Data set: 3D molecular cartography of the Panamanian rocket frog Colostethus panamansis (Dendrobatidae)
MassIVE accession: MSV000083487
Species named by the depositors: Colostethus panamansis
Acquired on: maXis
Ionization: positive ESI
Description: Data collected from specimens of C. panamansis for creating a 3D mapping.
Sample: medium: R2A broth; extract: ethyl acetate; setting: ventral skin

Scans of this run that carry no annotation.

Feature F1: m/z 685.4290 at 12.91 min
685.434 100
682.284 11
205.108 9
329.251 8
552.336 8
429.106 8
625.408 7
553.322 6
591.304 6
608.390 6
683.256 6
310.101 6
123.079 6
115.072 6
277.207 6
226.044 6
298.087 6
683.467 5

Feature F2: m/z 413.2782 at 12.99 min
136.070 100
211.146 96
381.276 95
212.131 91
295.108 83
311.194 82
190.120 79
168.082 77
255.079 74
208.122 72
366.153 70
222.114 69
251.024 67
212.078 65
225.118 65
266.997 65
225.165 61
261.069 61

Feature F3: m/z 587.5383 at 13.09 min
558.024 100
585.269 63
163.089 51
130.093 50
148.072 47
254.116 46
246.070 44
279.003 43
585.511 43
204.130 42
330.098 40
98.920 38
586.030 38
335.223 37
503.532 37
416.261 36
201.171 35
295.135 35

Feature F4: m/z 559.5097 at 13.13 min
109.062 100
124.017 98
244.126 95
429.147 93
404.279 91
517.282 91
186.040 87
231.015 86
287.081 84
253.103 84
557.419 82
173.099 81
170.040 78
287.129 78
227.210 74
285.147 74
275.232 73
367.156 72

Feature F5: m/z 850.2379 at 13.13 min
355.071 100
371.102 42
223.062 26
429.086 24
359.027 23
299.059 21
356.063 18
430.088 16
357.064 15
285.004 15
303.019 15
360.026 13
445.124 13
301.058 12
341.005 11
375.071 10
477.294 9
117.090 9

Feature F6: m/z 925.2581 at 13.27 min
355.070 100
359.028 36
299.061 34
356.074 33
357.070 28
445.118 24
371.100 22
429.090 20
447.115 18
373.096 17
303.016 15
225.043 15
223.058 14
430.081 14
372.093 14
167.051 13
239.095 13
300.067 12

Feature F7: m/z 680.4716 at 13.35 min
495.268 100
607.389 92
551.329 81
663.451 70
608.403 41
664.449 30
496.267 25
552.329 24
439.200 23
609.400 16
665.461 15
115.944 9
565.376 9
632.330 9
677.440 9
553.329 9
610.409 8
499.982 8

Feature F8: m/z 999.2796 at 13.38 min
355.070 100
371.100 57
299.059 55
359.028 54
356.073 39
429.091 31
430.088 31
445.125 26
223.064 24
357.068 21
372.102 20
301.062 17
373.097 16
297.081 15
446.122 13
360.023 12
300.060 12
167.052 11

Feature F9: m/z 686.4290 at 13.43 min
686.436 100
331.096 3
359.015 3
259.059 3
167.058 3
227.133 3
115.084 3
416.086 3
591.300 3
261.259 3
227.208 2
212.172 2
502.300 2
592.326 2
224.059 2
318.992 2
238.010 2
299.062 2

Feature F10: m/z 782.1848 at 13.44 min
357.068 100
355.070 74
356.072 60
300.064 51
782.195 51
361.027 44
301.062 44
287.010 42
358.070 41
360.028 38
285.005 36
286.009 36
225.053 35
167.053 30
299.062 29
359.035 27
431.086 24
223.066 23

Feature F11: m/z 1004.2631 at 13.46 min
355.070 100
357.068 66
356.071 65
371.101 49
299.062 40
373.098 38
359.030 34
431.089 33
361.028 32
429.090 30
372.101 29
430.089 28
358.069 25
360.028 25
223.063 24
300.062 22
301.059 20
447.121 16

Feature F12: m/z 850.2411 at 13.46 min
355.070 100
299.061 42
359.025 36
356.070 31
371.102 27
429.089 26
357.065 21
445.119 21
223.063 18
225.040 18
430.087 17
341.020 14
281.049 14
373.104 11
239.094 10
373.083 10
167.054 8
360.032 8

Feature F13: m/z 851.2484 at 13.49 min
355.071 100
371.099 50
299.062 47
359.028 45
223.065 40
429.085 30
356.070 30
357.064 24
285.006 19
373.102 18
372.103 15
297.081 15
431.087 14
281.052 12
239.096 12
224.059 11
167.051 11
361.038 11

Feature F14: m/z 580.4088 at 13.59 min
380.240 100
281.295 82
578.672 79
282.281 51
341.224 49
172.094 47
373.090 44
353.175 38
307.127 36
486.286 35
523.301 34
247.024 33
385.146 32
198.026 31
217.104 31
305.147 31
482.253 30
183.135 29

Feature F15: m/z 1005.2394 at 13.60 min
357.067 100
355.070 97
356.071 90
373.099 69
431.087 61
299.060 58
358.067 47
371.102 44
372.102 42
359.027 42
430.086 40
301.059 38
361.026 35
1005.240 35
360.027 32
1003.244 31
374.098 31
300.062 31

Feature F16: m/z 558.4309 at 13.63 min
340.249 100
322.234 97
341.244 50
132.065 48
323.242 35
358.255 33
164.112 28
511.417 26
111.002 24
300.109 23
113.027 23
359.273 22
501.206 22
555.256 22
163.122 22
251.060 21
226.020 21
97.098 21

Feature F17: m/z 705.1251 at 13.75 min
705.130 100
703.528 15
343.009 12
551.319 10
203.158 10
287.153 8
181.076 8
232.991 7
461.239 7
361.026 7
146.012 7
642.227 7
259.098 7
299.070 6
257.068 6
227.067 6
495.282 6
169.031 6

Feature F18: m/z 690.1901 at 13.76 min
361.027 100
362.026 65
360.030 60
359.028 51
357.067 51
431.087 50
239.094 50
432.086 45
241.093 41
225.042 40
356.068 33
358.067 33
167.055 33
240.096 32
430.089 32
301.058 30
343.013 30
227.039 28

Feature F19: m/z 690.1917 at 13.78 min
361.026 100
359.027 54
360.029 53
357.068 49
362.027 48
431.085 44
239.093 41
432.089 41
240.095 39
167.055 36
241.093 34
343.016 32
225.043 31
356.071 31
358.068 31
363.023 31
227.041 29
355.069 24

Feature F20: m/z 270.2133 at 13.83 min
225.159 100
168.103 55
226.143 48
167.120 22
140.106 20
126.095 16
207.148 14
270.212 12
169.085 9
169.104 9
230.142 9
210.110 8
171.087 7
190.079 7
213.143 6
162.101 6
211.055 6
174.108 5

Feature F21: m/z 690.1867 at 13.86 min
361.025 100
360.030 65
362.024 55
431.087 51
239.094 49
225.044 47
359.027 45
167.055 44
357.069 43
241.092 39
432.082 39
240.094 34
227.041 34
356.072 31
301.060 30
358.070 27
299.061 26
343.017 24

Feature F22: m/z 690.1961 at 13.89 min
361.026 100
359.026 75
362.026 73
239.095 69
357.067 68
431.085 63
360.027 56
432.087 53
356.068 52
358.065 52
167.055 47
363.022 39
241.091 36
430.090 35
227.040 34
225.041 34
240.094 30
300.060 30

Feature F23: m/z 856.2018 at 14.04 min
856.208 100
357.067 22
355.063 19
224.059 16
251.038 16
226.952 11
356.078 11
216.919 10
176.068 10
431.081 10
352.902 9
297.079 9
361.028 9
299.057 9
373.096 9
158.961 8
300.066 8
337.097 8

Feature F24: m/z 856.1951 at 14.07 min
856.202 100
226.954 20
176.069 12
357.060 11
432.090 10
247.986 10
356.071 9
299.062 8
287.005 8
359.026 7
301.064 7
316.942 7
336.990 7
361.022 7
226.034 7
239.124 6
377.017 6
418.995 6

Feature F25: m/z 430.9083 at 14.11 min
158.963 100
226.949 71
222.145 16
391.165 11
221.160 11
95.059 10
429.276 8
213.021 7
296.989 7
273.072 7
361.080 7
249.160 7
165.135 7
248.985 6
159.014 6
172.041 6
120.884 6
155.081 6

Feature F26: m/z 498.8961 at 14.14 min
158.963 100
226.952 71
247.993 17
159.965 5
433.245 4
456.178 4
451.265 3
248.990 3
131.012 3
138.049 3
247.957 3
497.393 3
159.147 3
175.029 3
263.129 3
351.089 3
256.082 3
245.064 3

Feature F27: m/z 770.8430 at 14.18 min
226.951 100
362.925 25
430.913 14
158.962 13
294.938 5
566.885 3
363.931 3
227.956 2
431.916 2
498.904 2
634.871 2
295.943 1
702.850 1

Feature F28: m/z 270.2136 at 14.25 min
225.159 100
168.101 52
140.107 28
270.215 17
207.148 16
167.114 14
230.135 11
226.158 9
169.099 6
126.093 6
224.129 5
189.111 5
208.156 4
167.071 4
227.167 4
122.095 3
227.259 3
148.098 3

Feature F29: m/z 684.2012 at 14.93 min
622.026 100
360.029 33
429.090 27
623.040 25
239.096 22
359.032 22
355.060 17
299.060 13
406.145 12
442.214 12
328.095 11
478.937 11
149.048 10
431.095 10
225.042 10
602.036 10
226.122 10
154.076 10

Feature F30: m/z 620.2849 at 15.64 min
540.005 100
477.989 35
558.016 33
393.970 20
475.994 20
455.986 16
413.977 14
415.972 10
331.954 10
457.980 8
289.945 7
541.009 6
351.964 5
349.962 5
287.946 5
352.945 5
478.986 5
290.929 4

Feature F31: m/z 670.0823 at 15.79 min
152.057 100
622.034 22
485.260 12
153.053 10
201.126 9
432.230 8
580.058 8
164.104 8
573.239 8
297.116 8
150.060 8
466.231 8
607.262 8
627.446 8
510.237 7
187.103 7
606.259 7
113.070 7

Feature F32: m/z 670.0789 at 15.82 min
152.056 100
622.028 31
127.035 13
656.788 12
545.925 11
551.737 11
639.301 10
128.070 10
97.032 10
153.053 10
641.264 9
519.259 9
667.604 9
528.577 9
244.124 9
644.018 9
112.052 9
551.234 8

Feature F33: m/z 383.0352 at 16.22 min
152.056 100
305.991 64
153.059 13
287.979 13
376.997 12
359.170 11
323.994 10
128.089 10
153.041 9
227.103 9
329.981 9
324.206 9
120.966 9
129.105 9
112.055 9
150.086 9
115.084 8
320.162 8

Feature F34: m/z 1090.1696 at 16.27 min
364.065 100
152.056 46
727.129 27
365.067 12
386.042 6
728.130 6
153.059 4
135.029 3
307.088 2
787.072 2
725.265 2
867.043 2
728.274 2
800.779 2
1036.118 2
232.114 2
814.308 2
174.031 2

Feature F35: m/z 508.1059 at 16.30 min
296.100 100
152.056 45
255.133 13
192.112 10
113.104 10
431.719 10
485.241 9
465.710 9
162.088 9
111.042 8
173.097 8
278.092 8
424.722 7
455.208 7
279.111 7
437.194 7
110.033 7
192.052 7

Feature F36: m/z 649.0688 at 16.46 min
97.027 100
325.045 32
213.017 27
227.062 22
110.067 12
428.036 12
622.044 10
517.510 10
558.546 10
553.748 9
585.017 9
494.979 9
570.854 8
567.492 8
102.075 8
113.036 8
488.036 8
595.846 8

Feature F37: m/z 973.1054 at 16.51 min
325.043 100
213.014 29
97.029 27
326.047 26
364.066 10
649.073 9
152.051 7
650.085 6
719.786 5
710.594 5
261.220 5
729.637 5
386.055 5
489.193 5
754.039 4
268.101 4
349.034 4
113.033 4

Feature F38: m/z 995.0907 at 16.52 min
347.024 100
348.029 13
152.052 12
364.068 6
671.059 5
349.034 5
744.347 4
386.049 4
670.101 4
302.176 3
434.101 3
672.087 3
682.277 3
732.278 3
153.040 3
362.392 2
97.027 2
420.085 2

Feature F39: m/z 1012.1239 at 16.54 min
364.063 100
152.058 61
687.016 13
688.031 9
365.069 7
347.024 5
314.113 5
575.046 5
501.743 4
368.988 4
702.980 4
180.062 4
254.088 4
97.028 4
325.034 4
457.075 3
460.974 3
732.976 3

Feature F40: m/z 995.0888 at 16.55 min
347.023 100
671.065 13
670.086 11
152.057 11
348.021 9
349.020 8
364.068 6
502.152 4
204.029 4
458.650 3
517.583 3
350.020 3
192.053 3
298.158 3
755.993 3
478.159 3
572.120 3
176.992 3

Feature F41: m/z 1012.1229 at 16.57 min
364.062 100
152.056 38
687.027 22
365.066 19
366.074 12
689.051 11
153.061 10
314.108 8
363.002 7
369.022 6
388.044 6
688.007 6
399.015 6
549.289 5
339.087 5
369.981 5
347.025 5
791.118 5

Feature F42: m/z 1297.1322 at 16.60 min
325.043 100
649.074 90
650.075 35
326.040 20
347.032 19
152.060 14
715.238 11
701.996 9
98.034 9
988.947 9
907.097 8
213.009 8
327.048 8
386.049 8
651.093 8
1168.931 7
97.028 7
249.785 7

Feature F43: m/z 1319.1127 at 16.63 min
347.022 100
671.057 64
672.067 24
673.080 13
649.073 12
670.104 12
571.123 6
855.918 6
997.056 6
348.011 6
673.035 6
703.004 6
245.105 5
661.951 5
437.089 5
364.063 5
388.997 5
990.035 5

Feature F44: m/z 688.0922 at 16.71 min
152.056 100
364.058 26
254.088 16
380.993 16
399.004 13
347.027 11
624.038 10
478.987 10
314.101 9
153.069 9
97.031 9
356.066 8
494.694 8
136.064 7
499.765 7
135.033 6
385.972 6
211.138 6

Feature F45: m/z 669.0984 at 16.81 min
152.058 100
622.031 39
347.023 20
570.016 9
153.060 9
112.050 7
623.028 7
325.039 6
113.053 6
348.073 6
97.029 6
348.027 5
420.061 4
493.983 4
477.983 3
587.261 3
119.007 3
562.768 3

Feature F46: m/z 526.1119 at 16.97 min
152.056 100
314.109 42
176.056 14
278.085 13
296.097 11
194.063 9
153.057 9
117.053 8
178.080 5
164.991 5
430.473 5
492.243 5
163.081 5
503.256 5
357.926 4
213.013 4
315.105 4
444.212 4

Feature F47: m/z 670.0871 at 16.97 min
152.055 100
622.029 47
623.036 25
153.060 18
347.019 12
153.037 10
112.050 10
660.519 8
348.067 7
227.063 7
255.134 7
138.057 6
614.306 6
325.046 6
123.048 6
136.060 5
203.101 5
307.036 5

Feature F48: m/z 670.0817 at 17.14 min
152.057 100
622.029 62
112.047 10
153.059 8
623.016 6
180.102 5
229.085 5
432.943 5
504.233 5
162.909 5
147.049 5
459.982 5
422.889 5
472.845 5
423.090 4
547.210 4
463.991 4
623.076 4

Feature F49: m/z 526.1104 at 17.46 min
152.058 100
314.109 52
194.067 28
153.059 16
176.052 14
296.097 10
278.088 10
260.089 9
250.094 8
406.995 8
224.079 8
279.085 8
315.108 7
480.193 7
374.378 6
164.067 6
232.079 6
219.070 5

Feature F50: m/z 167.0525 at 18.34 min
151.024 100
133.015 44
115.004 24
152.029 15
120.081 14
124.065 11
135.006 8
134.011 8
148.039 6
149.039 6
140.119 5
119.998 5
139.127 5
152.060 5
106.973 5
124.087 4
155.029 4
150.043 4

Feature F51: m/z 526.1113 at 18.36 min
152.056 100
314.105 54
296.096 29
136.062 13
278.087 11
97.030 10
194.067 9
202.067 9
112.053 8
110.072 8
176.067 7
120.083 7
225.126 6
168.078 6
213.014 6
153.049 6
210.119 5
218.110 5

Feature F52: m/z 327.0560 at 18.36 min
136.061 100
112.051 58
176.995 17
95.026 9
170.136 7
152.054 6
120.040 5
137.062 5
177.999 5
208.112 4
312.049 4
241.114 4
311.243 4
201.108 4
176.050 4
195.006 4
98.987 4
273.051 3

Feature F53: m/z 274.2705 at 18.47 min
274.274 100
256.265 17
106.086 10
230.246 9
109.028 4
155.032 4
127.038 4
257.265 3
230.132 2
231.253 2
183.024 2
109.051 2
98.983 2
212.129 2
107.093 2
240.860 2
98.060 2
165.091 1

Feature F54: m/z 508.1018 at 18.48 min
296.098 100
152.057 67
297.103 13
109.028 10
278.090 9
164.055 9
279.089 8
103.125 8
153.055 8
218.068 8
242.065 7
98.983 7
329.210 7
314.106 7
215.135 6
231.111 6
136.069 6
301.003 6

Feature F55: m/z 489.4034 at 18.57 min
444.347 100
489.409 51
445.349 19
446.356 12
426.343 8
119.031 7
124.935 7
247.016 6
371.038 6
169.128 6
113.036 5
234.075 5
130.060 5
334.999 5
394.148 5
202.076 5
390.014 5
132.104 5

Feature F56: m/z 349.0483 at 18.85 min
137.046 100
119.031 11
152.058 11
142.084 9
138.046 9
97.030 9
156.061 9
233.109 8
110.034 8
158.056 8
169.098 8
167.027 7
112.043 7
100.050 7
347.182 6
113.019 6
201.091 6
188.111 6

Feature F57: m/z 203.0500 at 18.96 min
186.050 100
185.041 89
97.011 17
187.046 17
109.009 13
184.034 12
154.073 9
125.004 7
187.020 7
153.062 7
109.064 7
149.061 6
96.937 6
130.062 6
109.096 6
195.108 6
146.932 6
171.028 6

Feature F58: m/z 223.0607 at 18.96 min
209.011 100
207.034 60
190.998 50
107.086 40
208.028 34
211.010 34
161.072 30
192.006 26
196.978 26
194.072 26
133.012 25
151.029 24
170.038 23
216.960 23
176.990 23
212.999 22
151.055 21
148.072 21

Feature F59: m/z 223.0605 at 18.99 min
209.011 100
191.003 72
207.031 60
133.068 48
192.995 48
208.033 44
192.003 42
196.977 42
117.059 40
122.074 33
132.083 33
139.032 32
118.052 31
133.017 31
165.116 29
152.036 28
180.104 27
186.050 27

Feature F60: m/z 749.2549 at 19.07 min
749.266 100
659.258 19
235.113 16
245.089 12
605.575 10
703.259 9
569.285 8
295.106 7
126.101 7
285.135 7
113.099 6
274.112 6
253.059 6
302.115 6
195.977 6
152.050 6
120.967 5
155.018 5

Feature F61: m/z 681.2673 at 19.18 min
681.273 100
270.242 20
591.269 16
335.230 15
592.287 12
679.364 11
119.102 11
319.232 11
537.476 10
95.086 10
607.389 9
141.084 9
372.033 9
594.274 9
368.153 9
169.128 8
429.104 8
288.257 8

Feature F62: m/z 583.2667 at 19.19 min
583.273 100
558.025 9
423.203 7
502.251 7
267.169 6
238.106 6
297.189 6
136.111 6
141.091 6
377.199 6
403.213 6
266.177 6
203.031 6
100.076 5
349.278 5
287.145 5
393.971 5
123.119 5

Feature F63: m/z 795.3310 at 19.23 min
795.342 100
705.353 10
749.324 10
706.378 8
287.152 5
152.052 4
659.323 4
267.167 4
201.124 4
371.312 4
361.130 4
155.073 4
245.170 4
616.229 4
728.155 3
357.149 3
438.199 3
780.284 3

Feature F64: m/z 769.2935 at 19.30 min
769.304 100
767.267 28
156.041 14
767.349 13
184.068 12
335.234 12
679.302 11
131.026 9
691.445 9
439.108 9
311.090 8
168.950 8
212.093 8
457.122 8
264.841 8
242.973 8
266.109 7
176.990 7

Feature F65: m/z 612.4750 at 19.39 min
322.237 100
340.248 79
209.192 26
132.069 21
341.245 17
355.066 13
323.250 13
358.267 12
337.230 10
609.470 10
137.043 10
329.325 10
460.838 10
295.157 9
310.303 9
241.051 9
280.226 9
114.049 9

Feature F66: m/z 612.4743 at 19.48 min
322.237 100
340.245 98
209.189 38
114.052 33
341.248 29
358.256 26
323.240 21
237.223 21
226.214 14
280.223 13
132.063 13
355.069 11
133.071 11
282.289 11
517.287 11
358.074 10
610.194 10
558.020 10

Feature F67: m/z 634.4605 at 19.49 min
634.461 100
380.255 10
305.122 9
337.103 9
178.093 8
183.044 7
185.072 7
341.103 7
118.081 7
325.292 7
211.205 7
266.104 7
321.252 6
616.458 6
305.036 6
362.145 6
299.196 6
303.055 6

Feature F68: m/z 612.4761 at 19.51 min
322.237 100
340.246 83
209.193 31
132.066 26
358.256 24
341.249 23
191.179 21
285.007 20
356.073 20
376.274 19
114.054 17
150.071 16
299.060 16
280.236 16
226.215 12
359.260 12
97.095 11
609.461 11

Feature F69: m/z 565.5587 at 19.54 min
310.312 100
282.278 74
309.326 29
311.310 29
327.333 27
283.277 21
281.289 17
284.286 15
261.074 13
110.104 11
177.091 11
565.554 11
299.313 10
477.206 10
363.209 10
196.133 9
205.127 9
184.059 8

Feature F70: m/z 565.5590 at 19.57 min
282.277 100
310.307 40
327.337 24
311.308 21
309.324 21
281.293 20
283.283 14
181.046 11
519.254 10
299.304 8
335.222 8
477.200 7
321.243 7
120.079 7
211.085 6
328.341 6
517.268 6
235.103 6

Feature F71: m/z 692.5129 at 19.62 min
551.504 100
549.493 43
552.499 41
550.488 35
313.271 13
123.115 12
239.244 10
231.019 9
135.119 9
109.104 9
221.222 9
127.153 8
402.105 8
426.170 8
165.048 8
293.042 8
648.550 8
282.074 8

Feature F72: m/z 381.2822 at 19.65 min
381.287 100
291.168 27
126.091 18
336.228 18
181.105 15
292.165 15
112.071 12
115.099 11
225.161 11
234.110 11
322.213 10
279.173 10
166.086 9
165.000 9
150.053 8
99.046 8
180.104 8
132.102 8

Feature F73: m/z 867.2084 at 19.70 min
554.005 100
563.495 44
147.102 17
565.511 17
564.515 15
561.482 15
555.019 12
220.045 12
865.334 11
111.046 11
867.214 10
555.999 10
642.065 9
280.261 9
117.086 8
686.110 8
257.162 8
150.132 7

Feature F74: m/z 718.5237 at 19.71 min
577.513 100
575.501 45
578.523 34
576.502 21
563.517 12
579.519 12
308.286 10
239.226 7
565.513 7
143.074 6
347.140 6
149.133 5
95.088 5
354.876 5
228.994 5
282.283 5
451.126 5
527.199 5
